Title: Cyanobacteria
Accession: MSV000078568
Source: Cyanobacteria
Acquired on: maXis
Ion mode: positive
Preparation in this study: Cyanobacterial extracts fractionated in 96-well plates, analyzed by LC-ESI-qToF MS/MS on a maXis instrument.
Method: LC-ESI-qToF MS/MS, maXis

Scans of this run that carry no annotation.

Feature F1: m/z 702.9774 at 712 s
{147.1120, 843}, {158.9637, 2462}, {226.9509, 9091}, {227.9520, 1136}, {289.0999, 1089}, {362.9286, 2102}, {430.9158, 9999}, {498.9057, 1988}, {566.8900, 3466}, {701.3972, 767}

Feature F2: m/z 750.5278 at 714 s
{226.9489, 956}, {362.9248, 529}, {566.8856, 590}, {693.3479, 441}, {694.3532, 732}, {709.3823, 9999}, {710.3865, 4736}, {711.3809, 4580}, {712.3865, 1363}, {746.8452, 495}

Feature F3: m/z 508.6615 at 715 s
{116.9953, 8329}, {151.8597, 8026}, {174.0045, 8633}, {216.9147, 7876}, {254.2890, 9545}, {284.3352, 7726}, {371.1618, 9241}, {439.1506, 7572}, {506.5320, 8329}, {506.5728, 9999}

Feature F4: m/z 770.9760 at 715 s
{158.9641, 1965}, {226.9519, 9999}, {227.9490, 1537}, {362.9252, 2549}, {430.9138, 5312}, {498.9025, 3657}, {566.8912, 2335}, {567.9055, 1245}, {634.8751, 1343}, {767.6812, 1225}

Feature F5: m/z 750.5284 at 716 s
{226.9518, 415}, {362.9245, 457}, {447.9131, 612}, {654.3217, 443}, {693.3334, 422}, {709.3823, 9999}, {710.3831, 5698}, {711.3796, 5551}, {712.3809, 1970}, {713.3900, 788}

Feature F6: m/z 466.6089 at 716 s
{142.9326, 6377}, {158.9599, 6523}, {212.2357, 6232}, {226.9505, 9569}, {242.2852, 7541}, {284.3016, 6814}, {338.6547, 8261}, {380.3580, 6959}, {447.2626, 6377}, {464.5290, 9999}

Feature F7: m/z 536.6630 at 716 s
{216.9206, 2945}, {257.2650, 3423}, {283.3192, 5754}, {284.2934, 9999}, {285.2952, 3972}, {353.7889, 3219}, {495.3978, 2877}, {533.3202, 3287}, {534.4606, 4313}, {534.5557, 4453}

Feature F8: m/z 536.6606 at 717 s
{114.0900, 3192}, {158.9599, 3192}, {174.9585, 3544}, {284.2941, 9999}, {321.7055, 3759}, {336.9187, 3261}, {354.3799, 3616}, {489.8188, 3544}, {492.4291, 3332}, {534.5527, 3970}

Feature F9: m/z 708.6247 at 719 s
{439.3167, 2756}, {440.3117, 2063}, {495.3923, 9999}, {496.3931, 2871}, {551.4622, 5429}, {552.4710, 1567}, {607.5447, 3266}, {663.6205, 7787}, {664.6230, 5229}, {705.6456, 1931}

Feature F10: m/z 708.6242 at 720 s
{227.0050, 1099}, {439.3126, 3359}, {440.3154, 1129}, {495.3929, 9999}, {496.3929, 2095}, {551.4683, 4030}, {552.4752, 2693}, {607.5487, 2497}, {663.6214, 5878}, {664.6266, 2490}

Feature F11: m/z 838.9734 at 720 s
{159.0043, 2680}, {177.1825, 1246}, {227.0078, 9999}, {295.0109, 1167}, {363.0162, 2176}, {431.0211, 4399}, {499.0254, 1356}, {567.0328, 4780}, {635.0401, 1483}, {703.0398, 2003}

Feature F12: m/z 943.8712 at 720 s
{159.0028, 3380}, {227.0064, 9999}, {277.2451, 3527}, {363.0190, 3345}, {421.0000, 2544}, {431.0221, 3634}, {685.6042, 4218}, {832.8210, 2254}, {922.1151, 2109}, {941.9528, 5527}

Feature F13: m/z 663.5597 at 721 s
{159.0001, 3010}, {227.0062, 5639}, {363.0132, 4184}, {431.0168, 2805}, {439.3099, 8902}, {495.3888, 9999}, {496.3935, 5715}, {551.4598, 4899}, {607.5342, 5610}, {661.6138, 4542}

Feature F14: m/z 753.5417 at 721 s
{227.0066, 798}, {333.1416, 860}, {685.6048, 9999}, {686.6063, 5600}, {687.6118, 1515}, {693.5270, 1003}, {709.5562, 6835}, {710.5587, 2477}, {711.5555, 4001}, {712.5579, 1955}

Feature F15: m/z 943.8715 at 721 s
{201.0025, 4474}, {227.0058, 9999}, {277.2437, 8228}, {278.2605, 4971}, {279.1826, 4033}, {363.0107, 6132}, {431.0140, 6132}, {499.0212, 4199}, {551.4542, 4696}, {941.9585, 6407}

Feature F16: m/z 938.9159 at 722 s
{227.0071, 9999}, {273.1592, 1328}, {273.2315, 1279}, {275.1908, 1377}, {277.2442, 5097}, {363.0088, 1476}, {431.0233, 1968}, {499.0256, 2312}, {567.0312, 1705}, {635.0648, 1328}

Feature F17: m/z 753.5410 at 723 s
{159.0007, 925}, {227.0054, 991}, {685.6050, 9999}, {686.6111, 4514}, {687.6113, 2156}, {695.5415, 651}, {709.5566, 6230}, {710.5618, 4460}, {711.5533, 5165}, {712.5604, 2263}

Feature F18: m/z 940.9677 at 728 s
{158.9999, 6235}, {227.0057, 7704}, {277.2400, 9291}, {363.0147, 9999}, {431.0105, 3881}, {567.0328, 3823}, {635.0287, 3706}, {665.4273, 4057}, {703.0374, 4882}, {771.0402, 6000}

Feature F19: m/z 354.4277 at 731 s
{124.1367, 4174}, {216.9720, 9999}, {220.0939, 3955}, {227.0131, 4614}, {245.2110, 5053}, {352.2644, 3845}

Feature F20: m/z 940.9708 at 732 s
{158.9997, 3635}, {227.0028, 7114}, {277.2412, 4331}, {363.0132, 9999}, {431.0169, 9677}, {499.0207, 4065}, {500.0137, 4277}, {635.0179, 3584}, {771.0363, 6523}, {773.0508, 3476}

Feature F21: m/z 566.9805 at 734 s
{158.9619, 4565}, {226.9507, 9999}, {294.9372, 1400}, {295.9394, 1035}, {362.9258, 6918}, {363.9286, 1388}, {430.9124, 6694}, {466.5235, 776}, {498.8964, 988}, {522.5590, 823}

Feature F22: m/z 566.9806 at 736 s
{159.0006, 2016}, {227.0041, 9999}, {295.0096, 1583}, {296.0078, 565}, {297.0615, 552}, {363.0125, 5610}, {364.0121, 953}, {431.0176, 4245}, {432.0226, 552}, {499.0232, 1019}

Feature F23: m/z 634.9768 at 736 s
{82.1025, 1055}, {134.9870, 1074}, {158.9998, 4824}, {227.0038, 7655}, {228.2838, 1113}, {326.9772, 1133}, {363.0110, 9159}, {364.0475, 1465}, {431.0202, 9999}, {499.0113, 2363}

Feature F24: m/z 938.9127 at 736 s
{158.9998, 2583}, {227.0055, 9999}, {295.0085, 2090}, {363.0120, 3442}, {431.0130, 4304}, {523.1581, 2705}, {635.0352, 6640}, {907.0771, 4057}, {935.7755, 2131}, {936.0416, 2990}

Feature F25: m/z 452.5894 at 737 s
{147.0452, 7241}, {186.0971, 9999}, {221.0489, 7241}, {236.2451, 7761}, {321.0997, 7241}, {343.2983, 7241}, {383.2866, 7585}, {394.4428, 7071}, {419.4545, 9654}, {450.5433, 7071}

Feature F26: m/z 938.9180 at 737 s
{159.0386, 1467}, {227.0595, 9999}, {228.0641, 1231}, {277.3040, 1316}, {431.1163, 1821}, {499.1421, 1703}, {567.1573, 1130}, {635.1843, 2192}, {703.2040, 2175}, {832.0048, 1214}

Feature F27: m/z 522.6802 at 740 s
{164.9622, 1834}, {227.0062, 2157}, {228.0117, 1906}, {260.8427, 1906}, {330.9288, 1978}, {349.7687, 2230}, {354.4299, 1798}, {456.9635, 1798}, {489.4543, 2051}, {520.7110, 9999}

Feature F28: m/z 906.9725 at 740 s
{159.0022, 2539}, {227.0073, 9999}, {363.0141, 3435}, {431.0175, 1507}, {499.0236, 1450}, {567.0349, 1374}, {580.3609, 1584}, {635.0328, 4504}, {771.0405, 2023}, {903.7902, 1947}

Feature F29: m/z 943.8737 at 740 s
{227.0067, 9999}, {431.0168, 4001}, {550.3082, 3542}, {594.3135, 4667}, {595.3320, 3167}, {607.3257, 3833}, {649.3492, 3041}, {667.3646, 7126}, {941.8220, 3458}, {941.9257, 3626}

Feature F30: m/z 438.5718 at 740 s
{184.9394, 5903}, {215.1422, 6386}, {303.2083, 4938}, {339.2764, 6142}, {348.0658, 6625}, {366.2560, 5180}, {371.2477, 9999}, {395.8977, 4577}, {436.4430, 4338}
